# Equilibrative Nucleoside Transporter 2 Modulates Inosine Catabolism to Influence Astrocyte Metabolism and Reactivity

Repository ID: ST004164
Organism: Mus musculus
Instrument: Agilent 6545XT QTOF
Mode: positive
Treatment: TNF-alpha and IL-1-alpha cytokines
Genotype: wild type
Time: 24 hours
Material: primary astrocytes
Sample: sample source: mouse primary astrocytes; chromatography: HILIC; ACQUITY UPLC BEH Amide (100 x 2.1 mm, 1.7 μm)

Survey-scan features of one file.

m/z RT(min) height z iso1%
241.002 1.35 3.7e2 - -
105.953 1.35 3.4e2 - -
146.925 1.35 3.0e2 - -
201.102 1.36 1.4e3 - -
132.065 1.36 1.1e3 - -
222.116 1.36 4.4e2 - -
85.910 1.36 2.6e2 - -
100.040 1.37 8.7e2 - -
157.085 1.37 3.8e2 - -
447.343 1.37 2.6e2 - -
227.164 1.38 8.9e2 - -
206.101 1.38 8.5e2 - -
208.169 1.38 7.8e2 - -
146.081 1.38 6.9e2 - -
163.148 1.38 4.2e2 - -
136.039 1.38 3.9e2 - -
181.158 1.38 3.3e2 - -
282.146 1.38 4.8e2 - -
83.085 1.38 4.7e2 - -
180.174 1.38 3.9e2 - -
144.065 1.39 6.3e2 - -
209.154 1.39 4.9e2 - -
213.103 1.39 4.0e2 - -
176.875 1.39 2.7e2 - -
225.132 1.40 6.3e2 - -
179.106 1.40 3.6e2 - -
276.976 1.41 4.1e2 - -
362.194 1.41 3.8e2 - -
195.137 1.42 4.6e2 - -
211.119 1.43 3.6e2 - -
208.154 1.43 3.4e2 - -
102.091 1.43 3.2e2 - -
277.162 1.43 7.5e2 - -
369.260 1.43 5.4e2 - -
105.070 1.43 5.0e2 - -
288.216 1.43 3.6e2 - -
86.060 1.44 1.4e3 - -
269.196 1.44 8.7e2 - -
74.060 1.45 1.0e3 - -
182.111 1.45 7.3e2 - -
